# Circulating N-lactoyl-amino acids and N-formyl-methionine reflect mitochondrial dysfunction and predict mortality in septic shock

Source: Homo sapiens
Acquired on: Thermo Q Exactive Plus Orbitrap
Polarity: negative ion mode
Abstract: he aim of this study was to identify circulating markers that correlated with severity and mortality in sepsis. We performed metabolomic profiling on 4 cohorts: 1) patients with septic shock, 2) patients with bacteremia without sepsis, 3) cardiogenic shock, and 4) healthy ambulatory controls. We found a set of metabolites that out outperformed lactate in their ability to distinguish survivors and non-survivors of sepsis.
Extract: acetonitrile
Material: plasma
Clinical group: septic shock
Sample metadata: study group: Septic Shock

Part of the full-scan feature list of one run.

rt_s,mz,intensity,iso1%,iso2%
223,167.066,1.8e5,-,-
223,338.092,1.7e5,-,-
223,74.940,1.7e5,-,-
223,200.039,1.7e5,-,-
223,193.979,1.5e5,-,-
223,101.072,1.5e5,-,-
223,108.030,1.4e5,-,-
223,125.036,1.3e5,-,-
223,314.082,1.2e5,-,-
223,385.101,6.4e4,-,-
224,196.029,1.0e6,-,-
224,183.139,1.0e6,-,-
224,249.044,9.1e5,-,-
224,79.957,8.9e5,-,-
224,481.244,8.6e5,27,-
224,196.047,8.0e5,-,-
224,313.093,7.4e5,-,-
224,113.024,6.6e5,-,-
224,170.082,6.6e5,-,-
224,107.050,5.7e5,-,-
224,158.082,5.6e5,-,-
224,252.063,5.5e5,-,-
224,116.035,5.3e5,-,-
224,126.031,5.2e5,-,-
224,88.004,4.9e5,-,-
224,144.067,4.7e5,-,-
224,224.057,4.5e5,-,-
224,188.093,4.5e5,-,-
224,143.035,4.3e5,-,-
224,106.981,4.1e5,-,-
224,161.046,4.0e5,-,-
224,249.088,4.0e5,-,-
224,201.113,3.7e5,-,-
224,145.051,3.6e5,-,-
224,255.160,3.6e5,-,-
224,141.018,3.4e5,-,-
224,173.082,3.4e5,-,-
224,279.233,3.3e5,-,-
224,486.082,2.8e5,-,-
224,172.062,2.7e5,-,-
224,139.017,2.6e5,-,-
224,127.015,2.5e5,-,-
224,217.036,2.5e5,-,-
224,187.098,2.4e5,-,-
224,217.086,2.4e5,-,-
224,161.082,1.8e5,-,-
224,361.150,1.7e5,-,-
224,130.051,1.7e5,-,-
224,124.040,1.6e5,-,-
224,123.056,1.6e5,-,-
224,257.176,1.5e5,-,-
224,245.139,1.4e5,-,-
224,115.004,1.3e5,-,-
224,233.045,1.2e5,-,-
224,130.957,1.1e5,-,-
224,403.098,1.1e5,-,-
224,206.017,9.6e4,-,-
224,136.010,9.0e4,-,-
224,269.212,8.2e4,-,-
224,141.031,7.6e4,-,-
224,196.843,7.6e4,-,-
224,341.197,6.6e4,-,-
225,221.111,1.0e6,-,-
225,129.056,6.4e5,-,-
225,105.053,6.1e5,-,-
225,144.030,5.6e5,-,-
225,237.025,5.5e5,-,-
225,129.036,5.3e5,-,-
225,142.051,4.8e5,17,-
225,321.156,4.7e5,-,-
225,231.992,4.2e5,-,-
225,283.264,4.1e5,-,-
225,125.991,4.0e5,-,-
225,253.145,3.7e5,-,-
225,77.016,3.5e5,-,-
225,207.014,3.5e5,-,-
225,253.083,3.3e5,-,-
225,231.068,3.0e5,-,-
225,185.046,3.0e5,-,-
225,159.030,2.9e5,-,-
225,275.095,2.8e5,-,-
225,249.061,2.8e5,-,-
225,389.103,2.7e5,-,-
225,99.045,2.6e5,-,-
225,145.014,2.6e5,-,-
225,220.114,2.5e5,-,-
225,131.054,2.3e5,-,-
225,395.115,2.3e5,-,-
225,354.083,2.0e5,-,-
225,256.237,1.8e5,-,-
225,251.021,1.7e5,-,-
225,152.002,1.7e5,-,-
225,269.176,1.7e5,-,-
225,122.025,1.6e5,-,-
225,112.040,1.5e5,-,-
225,532.182,1.5e5,-,-
225,143.071,1.4e5,-,-
226,82.954,1.0e6,-,-
226,111.045,9.8e5,-,-
226,432.107,9.3e5,20,32
